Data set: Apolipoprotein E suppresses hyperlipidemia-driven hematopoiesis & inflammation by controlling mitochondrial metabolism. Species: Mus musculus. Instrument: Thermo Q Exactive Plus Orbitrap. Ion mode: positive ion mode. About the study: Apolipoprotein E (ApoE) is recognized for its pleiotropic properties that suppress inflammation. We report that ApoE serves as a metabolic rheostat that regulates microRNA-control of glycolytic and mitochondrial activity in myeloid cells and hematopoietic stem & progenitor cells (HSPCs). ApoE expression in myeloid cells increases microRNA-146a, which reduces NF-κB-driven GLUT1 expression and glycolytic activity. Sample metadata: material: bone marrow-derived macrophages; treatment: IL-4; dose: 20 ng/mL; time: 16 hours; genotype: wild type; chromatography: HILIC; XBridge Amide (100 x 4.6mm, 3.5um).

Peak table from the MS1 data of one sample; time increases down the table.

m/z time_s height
105.0382 543 7.8e5
172.9798 543 7.5e5
500.9915 543 5.9e5
146.0126 543 5.0e5
582.9941 543 4.9e5
326.0559 543 3.6e5
258.0694 543 3.4e5
186.9757 543 2.9e5
351.2493 543 2.7e5
64.0063 543 1.1e5
818.9734 545 1.2e6
67.2485 545 9.2e5
381.0118 545 5.4e5
708.9885 545 5.0e5
844.5187 545 4.6e5
463.0152 545 4.0e5
545.0188 545 3.3e5
746.9994 545 2.4e5
66.3326 546 1.6e6
285.0558 546 9.5e5
418.9890 546 9.0e5
336.9853 546 8.1e5
186.9004 546 7.5e5
87.7490 546 5.4e5
203.0527 546 4.8e5
831.9933 546 4.7e5
187.0145 546 4.7e5
626.9867 546 4.6e5
108.2497 546 4.0e5
679.0351 546 4.0e5
350.7550 546 3.6e5
105.0006 546 3.2e5
75.5558 546 3.0e5
128.7505 546 3.0e5
851.0021 546 2.6e5
62.4864 546 1.7e5
76.4792 546 1.5e5
350.9723 548 6.5e5
104.9841 548 2.7e5
664.9969 548 2.5e5
84.6672 548 2.0e5
627.0188 548 1.8e5
128.0682 549 9.3e5
187.0451 549 8.3e5
104.9527 549 5.1e5
64.0355 549 4.6e5
820.9705 549 3.7e5
268.8303 551 5.9e5
105.0821 551 3.3e5
187.0090 553 8.3e5
105.0452 553 7.5e5
78.0314 553 7.0e5
104.9979 553 6.4e5
518.0151 553 4.9e5
269.0221 554 7.2e5
105.0323 556 6.5e5
104.9796 556 4.9e5
187.0249 556 3.9e5
680.5155 556 3.6e5
351.2454 556 3.2e5
244.0524 556 2.0e5
748.9883 558 1.6e6
229.1408 558 5.9e5
667.9881 558 5.4e5
846.0246 558 3.7e5
146.0811 558 2.4e5
392.0278 558 2.0e5
885.0210 559 1.0e6
64.0128 559 6.6e5
64.0095 559 4.3e5
63.9966 561 8.5e5
269.1611 561 5.1e5
269.0179 562 1.4e6
106.0393 562 1.2e6
65.0130 562 1.2e6
351.0192 562 1.1e6
266.9564 562 1.0e6
188.1906 562 9.8e5
271.0656 562 9.6e5
433.0289 562 8.5e5
831.4932 562 7.3e5
351.0301 562 6.7e5
515.0385 562 6.5e5
146.0128 562 6.0e5
433.0438 562 5.2e5
89.1122 562 2.5e5
789.9903 564 1.5e6
708.4887 564 7.0e5
872.9947 564 4.6e5
105.0828 564 2.9e5
149.2512 564 1.8e5
187.0899 566 7.3e5
790.4920 566 6.5e5
682.0198 566 4.2e5
105.0542 566 2.1e5
351.0237 567 1.6e6
186.8981 567 8.4e5
749.4900 567 8.2e5
409.1617 567 2.7e5
544.9836 567 2.3e5
432.6649 567 2.2e5
76.4792 567 1.3e5
84.5565 569 1.4e6
75.4437 569 1.1e6
515.0476 569 8.6e5
268.8334 569 8.1e5
84.5550 569 7.4e5
93.6681 569 7.3e5
186.9655 569 7.0e5
268.9486 569 6.6e5
738.9679 569 4.9e5
585.9852 569 4.8e5
93.6662 569 4.4e5
268.9664 569 3.4e5
89.1109 569 2.2e5
80.0006 569 2.2e5
84.6677 569 2.2e5
351.0801 569 2.0e5
70.8890 569 1.5e5
803.0193 571 1.5e6
597.5117 571 1.4e6
597.0595 571 6.1e5
268.9704 571 4.6e5
872.4941 571 4.3e5
224.1854 571 2.1e5
79.9996 571 1.7e5
830.9921 572 1.3e6
187.0929 572 8.5e5
803.5195 572 5.9e5
105.0829 572 3.3e5
105.0545 572 3.1e5
573.9923 572 3.0e5
64.0101 574 5.3e5
187.0127 574 4.6e5
228.9833 574 3.8e5
350.9661 574 3.0e5
66.4449 574 2.6e5
268.9408 574 2.5e5
159.1129 574 2.2e5
269.0474 575 6.3e5
64.0213 575 5.8e5
187.0226 575 5.5e5
80.9930 575 3.3e5
351.0746 575 2.4e5
146.0856 575 2.2e5
667.4872 577 8.2e5
186.9002 577 8.2e5
608.9905 577 4.9e5
892.0077 577 4.0e5
188.1921 577 2.9e5
207.1593 577 2.2e5
269.1688 579 5.1e5
123.9715 579 2.7e5
64.0033 579 1.5e5
82.0263 580 1.6e6
728.0097 580 1.3e6
810.0098 580 1.3e6
775.5274 580 8.6e5
769.0011 580 7.5e5
851.0035 580 6.7e5
556.5100 580 5.7e5
105.0039 580 4.3e5
690.9911 580 4.1e5
867.5174 580 3.4e5
401.0032 580 3.4e5
756.9741 580 3.3e5
188.1793 580 2.5e5
72.0808 580 1.9e5
350.9240 580 1.9e5
204.9675 582 7.5e5
744.5129 582 6.0e5
785.5131 582 5.1e5
432.9647 582 5.0e5
810.5043 582 3.7e5
662.5097 582 3.4e5
271.0469 582 2.6e5
614.9836 582 2.2e5
646.0088 584 1.5e6
195.0175 584 5.6e5
611.5222 584 5.2e5
735.0268 584 4.3e5
147.0159 584 4.3e5
826.5160 584 3.2e5
570.5219 584 3.0e5
155.9866 584 2.9e5
817.0301 584 2.9e5
187.0177 584 2.9e5
456.9653 584 2.3e5
110.0270 585 1.3e6
693.5250 585 6.4e5
857.5295 585 5.9e5
469.3283 585 3.4e5
260.9283 585 2.9e5
392.0274 585 2.2e5
231.9958 585 2.0e5
332.0387 587 1.2e6
414.0412 587 1.1e6
816.5285 587 1.0e6
734.5273 587 9.9e5
652.5243 587 9.4e5
